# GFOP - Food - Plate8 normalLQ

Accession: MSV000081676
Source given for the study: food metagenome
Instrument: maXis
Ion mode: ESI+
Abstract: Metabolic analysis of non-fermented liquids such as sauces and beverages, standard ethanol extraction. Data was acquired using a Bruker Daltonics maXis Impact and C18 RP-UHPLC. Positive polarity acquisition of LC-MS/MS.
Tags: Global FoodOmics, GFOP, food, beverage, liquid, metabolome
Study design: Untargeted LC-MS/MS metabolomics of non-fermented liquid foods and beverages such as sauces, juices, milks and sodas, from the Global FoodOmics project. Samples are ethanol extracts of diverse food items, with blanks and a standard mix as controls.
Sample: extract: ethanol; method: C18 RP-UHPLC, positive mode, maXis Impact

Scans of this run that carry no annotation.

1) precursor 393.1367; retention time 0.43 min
127.0360;1.98
164.0327;2.94
182.0352;2.37
185.0433;8.20
191.0369;4.79
200.0438;5.98
205.0311;2.42
214.0605;6.74
219.0234;2.02
231.0843;75.68
232.0884;8.28
347.0933;4.17
393.1375;100.00

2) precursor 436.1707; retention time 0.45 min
85.0292;5.61
127.0389;12.04
145.0496;30.98
146.0531;2.34
163.0602;26.49
164.0627;1.93
180.0870;25.22
191.0375;2.37
205.0540;4.20
214.0599;4.60
226.1286;9.61
228.0757;4.71
231.0838;100.00
232.0874;4.86

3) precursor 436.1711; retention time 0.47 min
85.0294;6.25
127.0388;11.85
145.0495;30.74
163.0601;29.00
180.0865;23.69
185.0420;1.83
191.0394;2.50
200.0443;2.02
205.0549;2.15
214.0578;2.64
226.1284;8.93
228.0754;2.18
231.0838;100.00
232.0877;5.85

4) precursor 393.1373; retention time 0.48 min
155.0283;7.03
161.0278;8.56
164.0350;6.03
182.0341;9.14
185.0405;5.87
189.0080;6.79
191.0397;33.89
200.0437;45.41
214.0579;21.19
219.0172;5.80
231.0839;80.81
232.0861;8.29
347.0921;8.75
393.1371;100.00

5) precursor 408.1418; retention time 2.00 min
153.0421;13.79
166.0451;19.40
175.0492;14.71
195.0888;22.42
204.0605;21.68
210.0773;14.01
211.1296;15.23
217.0692;81.98
223.0681;12.68
232.0715;69.19
235.0789;21.95
241.0786;100.00
287.0637;11.93
320.1075;26.95

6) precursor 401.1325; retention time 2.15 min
98.9772;9.15
116.9863;5.44
128.9847;5.77
135.0007;6.83
138.0637;7.16
146.9950;5.64
177.0084;7.96
195.0872;100.00
196.0905;14.06
216.0543;7.43
287.0697;8.29
311.0634;17.31
329.0767;10.21
341.0777;7.76

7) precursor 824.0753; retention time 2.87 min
203.0526;100.00
204.0562;8.27
205.0556;3.64
644.0084;50.39
645.0135;17.04

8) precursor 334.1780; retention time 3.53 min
115.0399;7.69
120.0311;5.11
120.0573;100.00
122.0529;35.82
123.1161;21.59
146.0722;16.19
149.0595;16.55
334.1790;4.92

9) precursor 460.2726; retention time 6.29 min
99.0469;2.86
107.0844;12.88
119.0859;100.00
120.0879;10.33
129.0559;4.71
133.0652;3.88
135.0798;54.35
136.0825;3.95
281.1380;4.99
415.2133;7.51

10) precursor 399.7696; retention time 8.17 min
331.2130;39.27
339.2215;100.00
340.2276;40.02
357.2315;42.56

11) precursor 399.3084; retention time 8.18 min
331.2099;2.58
339.2178;12.50
340.2151;2.72
399.3076;100.00

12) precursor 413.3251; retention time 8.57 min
124.9919;4.44
231.0811;3.71
339.2175;14.64
357.2281;4.00
413.3246;100.00

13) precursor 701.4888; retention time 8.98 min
155.0134;4.29
184.0737;7.95
263.2353;3.87
265.2519;7.79
339.2894;5.34
341.3048;4.29
561.4845;16.96
562.4877;7.20
601.5219;24.50
602.5181;7.79
603.4777;4.21
603.5368;27.78
604.5394;17.59
701.4813;100.00

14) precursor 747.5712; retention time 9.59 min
184.0728;10.22
195.0042;7.41
265.2518;8.84
306.2796;5.29
308.2947;8.59
310.3070;6.30
577.5172;5.28
601.5192;7.87
602.5242;25.68
603.5290;78.17
604.5319;19.73
605.5502;100.00
606.5559;42.11
607.5587;7.90

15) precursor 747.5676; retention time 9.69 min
184.0731;14.06
195.0023;7.43
265.2522;5.84
310.3089;7.32
339.2884;5.53
577.5170;12.21
578.5231;5.20
601.5192;5.70
602.5210;12.94
603.5273;48.29
604.5314;11.94
605.5501;100.00
606.5547;37.70
607.5593;8.54

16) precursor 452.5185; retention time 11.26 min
452.5193;100.00

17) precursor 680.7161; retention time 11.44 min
157.1026;6.09
203.0532;9.48
409.2681;6.95
447.2933;6.52
467.3186;5.29
496.3279;9.23
554.3862;5.11
554.8796;5.42
612.4169;6.40
612.9084;5.05
641.9321;6.27
670.4576;4.80
680.7148;100.00

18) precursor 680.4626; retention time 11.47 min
117.0916;12.31
175.1362;8.74
203.0519;29.23
380.2484;8.96
389.2555;14.03
390.2612;10.47
409.2650;13.49
447.2901;9.17
496.3256;8.31
505.3394;11.66
525.3502;12.63
525.8531;8.74
677.4752;10.04
680.4622;100.00

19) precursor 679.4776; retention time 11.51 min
233.1761;45.46
447.2929;50.00
467.8134;57.37
505.3322;55.13
677.4083;89.79
677.4798;54.54
679.4753;100.00

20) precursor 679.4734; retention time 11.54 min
175.1302;65.82
282.2769;34.64
371.2350;57.13
409.2644;54.10
438.2840;37.23
474.3181;34.64
525.3483;47.61
666.6431;52.39
670.9661;40.70
677.4362;45.90
677.9478;38.53
679.4659;100.00

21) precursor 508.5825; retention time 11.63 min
203.0538;22.00
284.2988;4.48
506.5611;4.48
508.5798;100.00

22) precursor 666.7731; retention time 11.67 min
533.3293;9.82
622.0160;8.86
651.4302;9.28
651.7748;8.43
666.7667;100.00

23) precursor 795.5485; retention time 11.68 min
99.0821;5.28
115.0764;7.90
117.0921;11.21
175.1315;12.12
309.2825;15.69
429.2937;5.82
447.2980;5.39
792.1989;5.71
792.5224;6.51
792.7181;9.77
793.5044;14.14
793.7809;5.28
794.0251;9.29
795.5490;100.00

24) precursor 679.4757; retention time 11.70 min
157.1145;59.28
186.1268;67.43
203.0517;68.90
380.2457;92.58
389.2539;78.52
429.2823;58.50
438.2852;100.00
447.2901;82.23
467.3149;85.21
525.3457;74.07
554.3723;85.94
563.3733;100.00
677.4088;83.69
679.4662;78.52

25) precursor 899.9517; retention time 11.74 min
157.1054;4.36
186.1232;6.55
389.2515;4.73
438.2845;4.62
447.2933;4.53
467.3074;5.47
467.8080;3.80
496.3365;5.04
717.4409;4.34
844.9130;3.83
897.6221;6.35
897.9484;12.22
898.2941;8.87
899.9551;100.00

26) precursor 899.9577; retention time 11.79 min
117.0919;5.32
215.1449;4.79
380.2459;5.29
409.2640;4.29
438.2926;5.49
525.3524;5.69
612.4195;4.60
717.4441;4.82
737.5017;5.18
844.5835;4.60
897.6182;9.31
897.9537;11.87
898.2925;5.27
899.9560;100.00

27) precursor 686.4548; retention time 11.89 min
351.2238;4.68
394.2393;5.20
417.2483;6.65
475.2865;6.53
670.7823;5.20
671.1140;5.32
683.4368;6.36
683.4799;12.49
683.8105;10.00
684.1439;6.36
686.4497;100.00

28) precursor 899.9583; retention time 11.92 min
175.1301;4.97
186.1234;6.01
215.1415;3.44
244.1651;3.28
409.2646;5.22
496.3337;6.82
621.4166;3.28
717.4369;3.86
844.2448;4.92
844.5823;3.70
897.6208;8.18
897.9559;6.88
898.2902;12.89
899.9556;100.00

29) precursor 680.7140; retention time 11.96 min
117.0921;4.57
186.1244;3.92
351.2240;3.85
380.2518;3.23
389.2491;4.28
409.2669;3.40
438.7855;3.46
447.2932;4.15
467.3128;5.84
496.3254;3.69
505.3358;3.04
554.3719;3.40
677.4832;3.04
680.7142;100.00

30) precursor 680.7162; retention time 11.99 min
117.0904;3.73
157.1013;3.19
351.2275;4.01
389.2556;4.46
409.7695;2.75
438.2862;5.59
447.2930;4.77
467.3068;2.94
467.8076;3.03
496.3323;4.77
641.4313;2.59
677.4586;2.46
680.7148;100.00

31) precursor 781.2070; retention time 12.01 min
117.0920;5.19
175.1325;7.91
184.0733;33.91
186.1210;8.06
215.1415;5.19
309.2763;5.04
371.2388;5.78
634.7480;4.90
778.0266;8.40
778.5194;7.91
778.7752;11.82
779.0294;9.74
779.5181;4.84
781.2103;100.00

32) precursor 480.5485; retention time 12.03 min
135.0039;4.53
480.5519;100.00

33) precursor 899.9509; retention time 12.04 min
117.0917;6.70
157.1053;5.18
175.1332;8.03
186.1221;7.97
409.2769;4.36
447.2997;5.70
583.3956;3.85
844.9174;5.27
845.2507;3.79
896.7297;4.24
897.6137;11.36
897.9529;11.33
898.2889;9.76
899.9536;100.00

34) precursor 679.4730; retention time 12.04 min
203.0517;48.56
331.2126;49.12
380.2418;59.52
409.2710;76.32
438.2849;100.00
447.2971;67.63
467.3084;54.35
496.3444;44.51
525.3550;61.28
554.3696;78.03
583.3995;60.69
583.9107;48.56
676.6995;89.60
679.4691;50.29

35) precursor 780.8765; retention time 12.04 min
117.0921;6.18
175.1322;6.33
184.0732;16.08
233.1704;7.60
309.2765;7.45
409.2672;5.46
447.2910;5.15
739.4244;5.15
764.7679;10.67
765.0230;5.21
777.7684;5.31
778.5303;13.22
779.0221;12.46
780.8732;100.00

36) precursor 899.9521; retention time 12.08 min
175.1339;3.49
409.2628;4.79
438.2886;4.26
467.3090;4.94
496.3264;3.51
717.4460;4.26
737.5093;4.54
757.5081;3.51
844.2421;3.74
844.5808;7.17
897.6176;5.89
897.9538;9.99
898.2806;4.79
899.9543;100.00

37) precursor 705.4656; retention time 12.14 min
87.0442;8.17
394.2433;8.42
475.2897;7.44
510.3255;6.38
533.3203;9.24
690.4692;12.83
691.1388;6.22
701.9652;7.36
702.4810;12.67
702.7350;9.32
705.4640;100.00

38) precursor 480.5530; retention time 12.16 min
135.0047;3.76
256.3045;4.94
347.0934;4.98
478.5392;3.71
480.5515;100.00

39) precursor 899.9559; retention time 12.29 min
117.0909;5.58
157.1108;4.20
175.1337;4.67
389.2495;4.23
409.2680;5.96
447.2922;3.56
699.4711;4.91
844.5874;4.30
896.6286;3.89
897.2734;3.56
897.6225;7.72
897.9607;10.26
898.2830;8.16
899.9531;100.00

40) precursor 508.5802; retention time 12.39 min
135.0037;5.33
203.0520;10.67
505.3364;7.28
506.5455;4.90
508.5815;100.00

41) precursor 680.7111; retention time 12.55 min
451.0826;6.64
467.3055;12.87
677.4373;12.14
680.7119;100.00

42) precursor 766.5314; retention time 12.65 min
117.0935;10.81
164.0076;10.16
192.0017;6.82
195.0005;7.70
309.2772;11.22
763.2581;7.99
763.2978;7.52
763.5190;18.21
764.0149;7.58
764.2723;7.34
764.5167;51.42
764.7663;72.31
765.0198;87.35
766.5348;100.00

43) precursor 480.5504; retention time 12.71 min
347.0978;4.04
478.5372;4.77
480.5512;100.00

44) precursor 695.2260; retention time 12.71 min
389.2545;8.65
575.4470;5.86
575.4983;26.34
576.5032;14.04
577.5237;7.12
597.4841;28.54
598.4906;12.44
599.4997;7.05
692.2580;6.45
692.4536;8.92
692.6561;10.64
695.2273;100.00

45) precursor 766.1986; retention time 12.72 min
175.1319;9.81
186.1262;6.56
192.0042;12.02
195.0034;7.21
309.2768;7.67
409.2721;8.32
723.4900;7.21
763.0025;8.64
763.1018;8.71
763.5093;19.17
763.6954;6.43
764.2654;17.54
764.5161;49.97
766.1974;100.00

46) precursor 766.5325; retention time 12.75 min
175.1336;5.92
505.3269;5.82
542.4676;5.38
754.2667;7.79
762.8971;5.71
763.1058;7.46
763.2562;6.80
763.5160;14.38
763.8177;5.21
764.2659;13.17
764.5133;50.81
764.7645;74.12
765.0184;52.18
766.5294;100.00

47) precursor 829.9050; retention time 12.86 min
157.1072;4.88
186.1229;5.11
215.1638;3.78
309.2795;6.72
447.2907;5.44
812.5381;5.39
826.3087;7.18
826.5557;14.04
826.7974;6.77
827.0695;4.93
827.3140;3.96
827.5641;6.03
827.8225;4.33
829.9049;100.00

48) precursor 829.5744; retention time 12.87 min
117.0924;4.11
175.1304;4.07
186.1226;8.62
215.1446;4.15
309.2787;6.16
389.2587;4.83
825.5515;5.28
826.0609;4.99
826.3008;9.99
826.5469;7.13
826.8049;5.76
827.3070;4.67
827.5563;4.39
829.5738;100.00
